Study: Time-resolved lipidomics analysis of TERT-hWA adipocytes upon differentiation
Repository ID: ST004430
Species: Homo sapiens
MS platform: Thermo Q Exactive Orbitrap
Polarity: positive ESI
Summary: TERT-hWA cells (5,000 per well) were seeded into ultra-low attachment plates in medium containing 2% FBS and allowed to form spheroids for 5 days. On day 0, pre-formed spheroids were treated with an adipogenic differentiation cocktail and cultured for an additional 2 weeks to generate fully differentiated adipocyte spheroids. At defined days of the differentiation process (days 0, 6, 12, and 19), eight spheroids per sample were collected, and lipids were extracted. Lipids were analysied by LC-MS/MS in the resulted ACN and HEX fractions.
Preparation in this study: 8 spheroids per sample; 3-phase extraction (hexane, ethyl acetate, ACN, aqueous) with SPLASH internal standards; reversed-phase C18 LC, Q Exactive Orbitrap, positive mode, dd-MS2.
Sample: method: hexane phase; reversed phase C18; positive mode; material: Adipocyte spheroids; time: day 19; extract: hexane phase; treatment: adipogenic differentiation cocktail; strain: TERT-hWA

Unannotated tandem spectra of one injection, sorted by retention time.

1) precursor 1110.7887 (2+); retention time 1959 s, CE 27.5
(430.9147,100) (226.9518,87) (362.9268,81) (498.9022,27) (566.8896,19) (294.9393,13) (158.9643,12) (634.8769,10)
(702.8648,10) (770.8522,7)

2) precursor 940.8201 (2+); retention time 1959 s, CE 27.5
(226.9518,100) (430.9147,57) (362.9267,44) (158.9643,30) (498.9021,21) (566.8895,21) (634.8766,15) (702.8644,12)
(294.9393,8) (770.8521,6)

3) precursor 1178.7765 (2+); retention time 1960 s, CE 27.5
(430.9146,100) (226.9517,74) (362.9267,66) (498.9022,34) (566.8896,27) (634.8770,14) (702.8641,13) (770.8520,11)
(294.9393,11) (838.8402,7)

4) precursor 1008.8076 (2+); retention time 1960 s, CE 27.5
(226.9518,100) (430.9146,64) (362.9268,39) (158.9644,33) (566.8897,26) (498.9020,25) (702.8644,21) (634.8772,20)
(770.8519,14) (838.8394,7)

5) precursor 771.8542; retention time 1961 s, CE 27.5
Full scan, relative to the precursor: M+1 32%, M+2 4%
(226.9518,100) (227.9551,30) (158.9643,23) (90.9772,20) (362.9271,13) (363.9294,5) (294.9393,4) (159.9678,4)
(430.9140,3) (97.0067,2)

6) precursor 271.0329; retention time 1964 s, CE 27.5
(135.0032,100) (159.0210,19) (97.0061,7) (57.0707,6) (97.0089,5) (219.0788,4) (147.1167,4) (73.0290,3)
(253.0248,3) (241.1430,3)

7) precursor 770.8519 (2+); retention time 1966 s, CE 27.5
(226.9518,100) (362.9268,28) (158.9643,13) (430.9147,11) (294.9395,7) (498.9018,2)

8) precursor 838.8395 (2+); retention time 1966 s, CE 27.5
(226.9518,100) (362.9268,52) (430.9147,32) (158.9643,12) (294.9395,12) (498.9019,5) (566.8903,2)

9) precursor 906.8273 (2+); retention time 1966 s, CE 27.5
(226.9518,100) (362.9267,53) (430.9146,37) (158.9643,11) (294.9393,10) (498.9023,5) (566.8889,4)

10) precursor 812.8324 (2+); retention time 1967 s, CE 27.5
(226.9518,100) (242.9259,66) (430.9151,55) (362.9266,49) (158.9645,31) (446.8895,18) (174.9384,18) (498.9031,14)
(378.9008,10) (310.9146,10)

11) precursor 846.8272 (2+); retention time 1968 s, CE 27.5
(226.9520,100) (430.9149,60) (242.9258,58) (362.9269,49) (158.9644,36) (378.9026,22) (498.9022,19) (446.8895,18)
(174.9383,17) (566.8907,16)

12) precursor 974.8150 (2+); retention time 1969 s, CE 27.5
(226.9519,100) (362.9269,70) (430.9147,59) (294.9394,14) (158.9644,10) (498.9028,10) (566.8905,7) (634.8757,4)
(702.8652,4) (770.8536,2)

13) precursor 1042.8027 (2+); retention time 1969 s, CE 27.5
(226.9518,100) (430.9146,82) (362.9268,79) (498.9021,18) (294.9393,15) (158.9643,12) (566.8905,10) (634.8775,6)
(702.8654,3) (430.8835,2)

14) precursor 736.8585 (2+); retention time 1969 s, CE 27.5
(226.9519,100) (362.9271,31) (430.9147,28) (158.9644,28) (498.9025,6) (294.9393,6) (270.9779,5) (228.7392,4)
(566.8907,4) (1156.8896,3)

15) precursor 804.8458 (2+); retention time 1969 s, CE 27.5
(226.9518,100) (430.9148,45) (362.9268,36) (158.9644,26) (498.9037,9) (566.8901,8) (228.6665,7) (294.9393,6)
(464.9213,3) (634.8799,3)

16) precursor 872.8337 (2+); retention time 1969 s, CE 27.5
(226.9518,100) (362.9268,56) (430.9146,48) (158.9643,35) (498.9024,21) (566.8907,16) (294.9394,10) (634.8761,9)
(242.9257,5) (343.7662,4)

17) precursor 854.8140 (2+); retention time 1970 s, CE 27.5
(242.9259,100) (226.9518,50) (378.9010,41) (446.8885,23) (362.9267,18) (310.9136,13) (430.9146,9) (158.9641,8)
(174.9381,6) (498.9030,5)

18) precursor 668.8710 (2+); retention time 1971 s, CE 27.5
(226.9518,100) (430.9138,26) (158.9646,26) (362.9271,23) (97.0080,19) (793.1304,9) (1021.0460,8) (849.1710,8)
(500.1119,8) (414.9426,8)

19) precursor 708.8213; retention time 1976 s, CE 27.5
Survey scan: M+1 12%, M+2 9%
(300.8959,100) (368.8841,44) (232.9084,42) (97.0062,29) (436.8704,15) (232.8975,11) (90.9772,9) (494.7904,9)
(158.9645,8) (145.9127,6)

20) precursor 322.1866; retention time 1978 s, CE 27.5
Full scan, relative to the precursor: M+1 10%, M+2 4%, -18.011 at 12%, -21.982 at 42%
(97.0063,100) (180.8950,68) (187.0966,56) (97.0089,55) (103.9508,55) (294.8800,45) (143.1694,44) (293.9745,44)

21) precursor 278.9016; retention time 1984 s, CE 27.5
(164.9208,100) (149.0236,61) (80.9486,24) (57.0708,15) (209.0811,15) (97.0069,13) (191.0706,8) (101.0602,4)
(180.8948,3) (95.0496,3)

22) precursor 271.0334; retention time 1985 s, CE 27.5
(135.0031,100) (228.9248,48) (97.0085,38) (164.9207,20) (232.0779,19) (129.9195,19) (229.8528,17) (165.1896,16)

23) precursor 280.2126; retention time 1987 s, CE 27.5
(164.9209,100) (149.0237,79) (101.0603,67) (150.0270,37) (97.0087,28) (97.0057,26) (57.0709,16) (138.8602,13)
(82.0543,12)

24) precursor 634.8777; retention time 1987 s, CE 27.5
(430.8546,100) (498.7821,15) (498.8441,13) (475.1747,13)

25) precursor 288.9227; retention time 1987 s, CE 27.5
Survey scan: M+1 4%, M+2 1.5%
(90.9773,100) (220.9350,15) (97.0068,3)

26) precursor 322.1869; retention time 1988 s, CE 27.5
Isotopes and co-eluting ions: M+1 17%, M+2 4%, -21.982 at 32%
(66.0480,100) (66.0500,79) (97.0082,51) (180.8949,45) (79.9449,16) (222.0039,15) (152.9331,14)

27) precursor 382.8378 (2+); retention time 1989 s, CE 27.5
(164.9208,100) (65.6131,93) (97.0084,21) (284.8704,15) (433.8280,6) (344.9158,6) (220.2144,5) (498.3744,5)
(86.5148,5) (69.3418,5)

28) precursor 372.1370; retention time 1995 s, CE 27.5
(90.9773,100) (97.0063,82) (98.9847,80) (97.0094,71) (174.9924,67) (352.0454,39) (243.1438,39) (106.1074,37)
(188.9960,37)

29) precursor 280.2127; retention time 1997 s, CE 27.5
(164.9208,100) (101.0603,76) (149.0237,68) (97.0069,59) (150.0270,54) (57.0708,24) (80.9563,22) (90.8609,21)

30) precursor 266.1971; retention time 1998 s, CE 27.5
(97.0079,100) (161.0600,76) (59.0500,64) (159.1176,60) (115.0759,57) (101.0603,41) (185.0966,39) (198.7665,39)
(87.0447,34) (219.7839,34)

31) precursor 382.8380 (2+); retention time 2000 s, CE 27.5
(164.9208,100) (66.3082,37) (284.8702,29) (97.0057,9) (97.0087,9) (690.2521,7) (685.2640,5) (593.6874,5)
(208.2725,5) (83.4878,5)

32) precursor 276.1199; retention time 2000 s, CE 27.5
(276.1196,100) (73.0292,16) (97.0072,16) (116.0710,6) (204.0989,5) (246.7632,5) (174.1490,5) (75.9898,4)
(232.8506,4) (206.8153,4)

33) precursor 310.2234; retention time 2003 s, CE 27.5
(101.0602,100) (164.9210,56) (97.0068,29) (59.0501,15) (280.2180,10) (93.9952,8) (65.9378,7)

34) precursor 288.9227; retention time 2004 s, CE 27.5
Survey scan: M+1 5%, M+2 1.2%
(90.9773,100) (220.9348,16) (97.0068,3)

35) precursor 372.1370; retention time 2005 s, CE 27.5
(98.9848,100) (97.0084,87) (174.9923,62) (97.0056,55) (306.8304,35) (72.8773,35) (321.0940,34) (90.8690,33)
(84.0112,31) (222.8741,30)

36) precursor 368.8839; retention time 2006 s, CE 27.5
(164.9208,100) (318.8461,57) (232.9083,56) (360.8925,52) (300.8354,35) (327.0785,22) (90.9773,16) (97.0087,9)
(341.8612,9) (340.8275,7)

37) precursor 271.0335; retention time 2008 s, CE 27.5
(97.0071,100) (135.0031,28) (164.9207,28) (254.1140,20) (115.8544,19) (189.8402,17) (52.8953,15)

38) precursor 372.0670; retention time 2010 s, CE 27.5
(65.9432,100) (97.0071,41) (98.9846,21) (65.9413,21) (174.9925,16) (327.0784,12) (96.0170,11) (186.9398,11)
(186.9491,10) (177.7826,9)

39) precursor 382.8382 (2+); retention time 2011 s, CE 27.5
(164.9207,100) (66.3068,30) (284.8702,26) (66.3087,11) (97.0061,7) (639.7950,6) (738.7985,5) (230.8157,5)
(57.0135,5) (651.0994,5)

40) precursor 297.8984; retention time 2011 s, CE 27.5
(97.0063,100) (189.1895,45) (97.0089,43) (52.9004,41) (163.1134,41) (238.7563,41) (86.9389,40) (61.0896,35)

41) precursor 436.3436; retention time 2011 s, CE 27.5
(368.8234,100) (164.9211,71) (232.9084,61) (97.0086,40) (318.8458,27) (220.9346,24) (90.9773,18) (360.8925,13)
(300.8967,12) (414.8341,11)

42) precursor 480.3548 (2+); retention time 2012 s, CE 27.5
(97.0077,100) (90.9772,39) (541.6030,37) (729.9958,36) (914.5975,35) (641.8309,33) (231.7192,32) (541.4923,32)
(282.9047,32) (77.1076,32)

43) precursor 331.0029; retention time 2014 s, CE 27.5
(98.9847,100) (159.0420,30) (302.8682,25) (97.0080,24) (80.9486,19) (286.8578,9) (241.1432,9) (298.2810,8)
(116.9711,8) (260.1621,8)

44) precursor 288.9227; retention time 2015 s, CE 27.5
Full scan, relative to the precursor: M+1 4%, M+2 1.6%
(90.9773,100) (220.9350,16) (97.0080,3)

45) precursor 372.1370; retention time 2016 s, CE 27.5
(98.9847,100) (97.0069,87) (90.9773,59) (174.9928,47) (327.0774,37) (237.0188,35) (342.4178,35) (97.0098,34)
(113.0784,29) (124.1588,28)

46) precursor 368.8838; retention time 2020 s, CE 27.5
(360.8924,100) (318.8459,98) (164.9208,97) (300.8353,53) (327.0784,52) (232.9084,51) (90.9773,32) (97.0080,23)
(341.8621,20) (306.2805,16)

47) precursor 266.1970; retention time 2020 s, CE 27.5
(59.0500,100) (161.0603,98) (101.0603,88) (97.0071,87) (159.1172,65) (87.0449,64) (115.0757,46) (203.1070,44)
(195.2179,35) (210.0971,29)

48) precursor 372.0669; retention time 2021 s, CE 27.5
(98.9847,100) (97.0062,81) (97.0092,75) (174.9924,51) (327.0788,49) (236.7869,40) (263.9620,39) (120.8920,39)
(81.0710,39) (247.1824,37)

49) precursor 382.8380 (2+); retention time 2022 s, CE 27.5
(164.9208,100) (66.3079,48) (284.8705,27) (97.0087,8) (137.2891,6) (279.9108,6) (132.9124,5) (264.1110,5)
(565.8561,5) (375.8020,5)

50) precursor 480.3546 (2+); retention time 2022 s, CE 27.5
(97.0080,100) (90.9772,67) (164.9206,47) (342.9645,47) (756.8809,46) (110.1028,40) (924.0189,37) (843.3237,37)
(225.2460,36) (956.2167,35)

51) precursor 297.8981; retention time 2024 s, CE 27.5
(97.0064,100) (57.9875,22) (134.0422,22) (72.9585,21) (159.8179,20)

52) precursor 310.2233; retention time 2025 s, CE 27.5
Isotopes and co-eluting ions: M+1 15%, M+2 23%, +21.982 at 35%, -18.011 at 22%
(101.0602,100) (164.9208,58) (97.0070,39) (59.0500,16) (200.1212,10) (264.1038,10) (247.1696,10) (168.9585,10)
(163.8085,9) (108.9937,9)

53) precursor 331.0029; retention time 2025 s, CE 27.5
(98.9848,100) (97.0071,30) (159.0421,25) (302.8683,22) (176.9897,19) (80.9485,13) (196.9877,8) (148.1896,6)
(51.0498,6)

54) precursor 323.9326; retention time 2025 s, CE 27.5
(149.0235,100) (97.0058,75) (101.0603,58) (144.1612,39) (164.9215,35)

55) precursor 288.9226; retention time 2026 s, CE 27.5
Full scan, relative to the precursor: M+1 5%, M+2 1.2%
(90.9773,100) (220.9349,15) (97.0059,2)

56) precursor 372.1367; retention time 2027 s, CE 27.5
(97.0069,100) (327.0784,75) (98.9848,70) (90.9773,54) (174.9923,45) (164.8307,33) (159.0419,31) (102.8567,28)
(144.0977,28) (318.9019,27)

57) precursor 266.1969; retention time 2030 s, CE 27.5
(59.0500,100) (97.0087,92) (161.0601,69) (115.0759,68) (97.0054,65) (101.0602,56) (87.0449,42) (203.1067,37)
(159.1167,33) (229.2134,32)

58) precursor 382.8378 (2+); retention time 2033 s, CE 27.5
(164.9207,100) (66.4158,36) (284.8701,25) (97.0083,14) (66.4139,10) (90.9771,6) (131.4256,6) (97.0055,6)
(214.2210,5) (56.1838,5)

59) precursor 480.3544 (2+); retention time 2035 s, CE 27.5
(97.0074,100) (90.9772,66) (282.9050,37) (945.5837,36) (498.3613,35) (359.1311,34) (417.6896,34) (77.3646,33)
(377.8571,33) (148.0782,32)

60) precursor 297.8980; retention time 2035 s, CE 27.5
(97.0075,100) (221.9765,24) (80.8821,19) (95.1232,19)

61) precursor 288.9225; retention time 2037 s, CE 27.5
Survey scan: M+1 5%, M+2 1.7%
(90.9773,100) (220.9348,18) (97.0069,3)

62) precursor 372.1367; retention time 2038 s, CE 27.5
(97.0063,100) (174.9927,91) (327.0787,81) (98.9848,79) (117.0464,48) (97.0090,46) (315.9860,46) (119.9066,45)
(90.9771,45) (189.8216,41)

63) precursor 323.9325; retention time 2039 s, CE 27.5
(149.0237,100) (97.0071,89) (101.0603,50) (89.0606,32) (282.9250,30) (305.1866,29) (161.0266,28) (156.9103,25)
(130.0603,25)

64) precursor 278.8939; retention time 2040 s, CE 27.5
(149.0237,100) (80.9486,51) (164.9208,32) (209.0812,19) (57.0708,16) (191.0706,15) (90.9772,7) (97.0073,7)
(167.0342,6) (87.0447,5)

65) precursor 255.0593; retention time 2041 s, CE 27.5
(255.0589,100) (195.1386,48) (97.0062,31) (67.0550,28) (95.0861,28) (107.0860,27) (97.0086,27) (81.0706,26)
(100.0820,23) (98.9849,22)

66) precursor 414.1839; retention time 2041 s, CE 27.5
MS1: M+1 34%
(97.0060,100) (97.0094,63) (80.9487,32) (127.1241,30) (176.8344,26) (164.1149,24) (77.9165,22)

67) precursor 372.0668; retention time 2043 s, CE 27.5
(97.0075,100) (174.9924,85) (98.9848,58) (233.8542,38) (152.1358,33) (113.1546,33) (265.0590,32) (104.8614,32)
(265.8472,31) (113.8842,29)

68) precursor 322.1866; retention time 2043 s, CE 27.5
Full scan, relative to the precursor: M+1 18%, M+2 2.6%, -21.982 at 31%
(97.0065,100) (157.0498,58) (187.0970,39) (198.0092,35) (243.2412,35) (79.0094,32) (62.9391,29)

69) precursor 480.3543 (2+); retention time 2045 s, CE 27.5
(97.0078,100) (90.9771,66) (598.8871,37) (220.9351,37) (342.9638,34) (951.2195,34) (163.7023,33) (174.6745,32)
(279.1699,32) (186.1155,32)

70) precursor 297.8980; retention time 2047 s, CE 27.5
(97.0085,100) (97.0056,100) (87.0449,58) (270.6990,52) (271.7533,52) (248.8172,48) (197.8823,47) (194.1642,46)
(80.0082,45)

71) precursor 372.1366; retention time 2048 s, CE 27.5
(97.0069,100) (327.0785,89) (98.9846,65) (188.1645,35) (123.0091,32) (116.1144,31) (199.0462,30) (118.9065,30)
(72.9208,29) (243.2874,28)

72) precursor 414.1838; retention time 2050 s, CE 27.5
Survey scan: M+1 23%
(97.0064,100) (90.9773,40) (164.9209,35) (286.9483,31) (334.8186,27) (327.0778,26) (80.9486,25) (244.9021,25)
(59.9463,25) (100.9401,24)

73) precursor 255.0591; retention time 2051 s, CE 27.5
(255.0591,100) (195.1383,94) (97.0067,87) (95.0862,85) (109.1016,67) (149.1326,40) (98.9848,33) (83.0863,33)
(155.1178,32) (71.0499,31)

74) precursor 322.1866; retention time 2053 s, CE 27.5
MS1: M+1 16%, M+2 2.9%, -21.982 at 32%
(66.0024,100) (97.0067,40) (66.0043,20) (187.0969,17) (180.8947,16) (97.0096,14) (141.0546,12) (157.0503,12)
(271.9847,12) (166.1810,10)

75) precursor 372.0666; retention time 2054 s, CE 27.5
(174.9926,100) (97.0067,86) (98.9847,71) (327.0784,50) (340.1780,41) (270.7691,41) (90.9774,39) (275.2738,38)
(188.9121,37) (261.9261,35)

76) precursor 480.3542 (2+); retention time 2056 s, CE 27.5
(90.9773,100) (97.0064,87) (342.9628,74) (97.0092,72) (282.9060,69) (366.2366,49) (208.9395,46) (651.4842,44)
(676.1134,42) (556.7205,40)

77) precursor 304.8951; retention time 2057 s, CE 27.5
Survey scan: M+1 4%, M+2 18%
(90.9772,100) (97.0074,29) (164.9203,14) (101.0708,8) (301.2404,7) (226.9471,7) (104.1048,7) (77.8748,6)
(61.9483,6)

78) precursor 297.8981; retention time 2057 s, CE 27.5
(66.0630,100) (97.0071,49) (66.0611,36) (87.0447,13)

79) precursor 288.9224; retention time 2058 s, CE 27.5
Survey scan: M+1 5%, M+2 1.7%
(90.9773,100) (220.9349,16) (97.0077,3)

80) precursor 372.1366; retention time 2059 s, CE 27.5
(66.0743,100) (97.0062,21) (98.9848,20) (174.9927,17) (327.0776,16) (363.9022,10) (327.2523,9) (244.8932,9)
(204.0609,9) (316.7180,9)

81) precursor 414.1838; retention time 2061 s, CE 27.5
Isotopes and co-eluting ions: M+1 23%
(327.0784,100) (97.0085,96) (90.9772,74) (88.0762,49) (97.0057,48) (80.9486,47) (286.9496,43) (310.9876,43)
(187.8223,40) (177.0521,39)

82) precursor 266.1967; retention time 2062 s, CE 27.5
(101.0603,100) (59.0500,94) (97.0076,91) (87.0446,89) (159.1168,64) (203.1072,56) (161.0600,46) (242.0870,41)
(196.9301,39) (57.9671,38)

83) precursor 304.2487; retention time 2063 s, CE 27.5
(90.9771,100) (97.0064,69) (111.1174,67) (164.9211,32) (167.8812,21) (66.0074,20) (61.0037,19) (79.9979,19)

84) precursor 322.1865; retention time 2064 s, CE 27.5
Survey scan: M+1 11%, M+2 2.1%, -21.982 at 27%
(65.9958,100) (97.0082,33) (164.9208,11) (187.0964,11) (143.0703,10) (317.9118,10) (90.9771,9) (174.1143,8)
(251.2170,8) (104.9671,8)

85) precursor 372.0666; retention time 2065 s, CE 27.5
(97.0065,100) (327.0790,99) (98.9847,94) (97.0092,77) (174.9924,72) (248.2387,63) (279.2362,61) (200.8273,60)
(107.1138,54) (67.9875,54)

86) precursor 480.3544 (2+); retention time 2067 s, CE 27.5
(97.0091,100) (97.0060,66) (536.3620,60) (880.1458,56) (704.1595,55) (584.5538,54) (865.7350,52) (144.2178,52)
(787.4185,51) (106.3920,51)

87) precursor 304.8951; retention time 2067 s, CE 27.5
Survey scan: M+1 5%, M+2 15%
(90.9773,100) (97.0085,9) (80.9485,5) (101.9990,5) (188.2249,4) (119.1304,4) (116.0000,4) (115.8680,4)

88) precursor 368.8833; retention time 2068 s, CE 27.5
(327.0786,100) (164.9209,68) (318.8463,53) (360.8922,49) (300.8352,39) (232.9078,27) (97.0075,17) (90.9774,13)
(306.2800,12) (336.8573,7)

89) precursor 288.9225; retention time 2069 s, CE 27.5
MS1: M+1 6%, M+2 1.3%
(90.9773,100) (220.9350,18) (97.0080,2)

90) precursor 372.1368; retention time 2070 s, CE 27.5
(97.0067,100) (98.9848,45) (333.2059,38) (256.1489,38) (164.9206,35) (93.0271,32) (90.9775,31) (175.9302,26)

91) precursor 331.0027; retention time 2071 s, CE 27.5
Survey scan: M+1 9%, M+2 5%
(98.9848,100) (159.0419,27) (97.0071,25) (80.9486,17) (176.9896,13) (302.8690,10) (236.8470,8) (263.8280,8)
(136.1026,7) (59.8915,7)

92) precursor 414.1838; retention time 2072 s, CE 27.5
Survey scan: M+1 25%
(327.0781,100) (97.0076,80) (80.9486,58) (164.9212,44) (90.9772,36) (171.7975,28) (267.7478,28) (371.1831,28)
(88.0455,25) (241.0768,24)

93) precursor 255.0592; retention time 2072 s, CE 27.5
(255.0592,100) (97.0070,73) (95.0861,52) (195.1386,44) (81.0707,34) (109.1017,34) (98.9848,34) (125.0825,24)
(221.1004,24) (142.0614,24)

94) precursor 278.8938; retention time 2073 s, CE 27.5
(149.0236,100) (80.9486,51) (57.0708,23) (164.9209,19) (209.0814,17) (191.0706,11) (90.9775,7) (167.0342,5)
(101.0604,4) (87.0446,3)

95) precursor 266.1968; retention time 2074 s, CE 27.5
(97.0064,100) (161.0601,91) (115.0758,81) (159.1172,77) (87.0447,56) (220.1335,53) (59.0500,47) (203.1077,35)
(86.9210,27) (53.0223,27)

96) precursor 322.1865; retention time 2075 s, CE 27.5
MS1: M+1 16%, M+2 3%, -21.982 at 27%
(187.0974,100) (97.0061,82) (97.0091,71) (157.0498,56) (253.7320,38) (199.8796,32)

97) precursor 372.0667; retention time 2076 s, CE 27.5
(97.0080,100) (98.9847,97) (174.9926,81) (327.0793,45) (115.0818,37) (50.0702,35) (175.7937,35) (278.0272,34)
(81.9782,32)

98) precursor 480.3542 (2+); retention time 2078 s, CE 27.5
(97.0076,100) (770.7513,41) (90.9772,38) (917.0733,36) (767.3284,32) (328.4095,32) (482.2769,31) (517.7472,30)
(68.3057,29) (342.9633,29)

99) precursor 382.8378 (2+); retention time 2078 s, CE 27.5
(164.9208,100) (66.2887,38) (66.2868,20) (284.8696,17) (97.0063,14) (97.0092,11) (261.5302,8) (455.4292,7)
(263.3331,7) (563.3331,7)

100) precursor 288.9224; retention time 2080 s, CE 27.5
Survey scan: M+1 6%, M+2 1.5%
(90.9773,100) (220.9350,17) (97.0079,2)
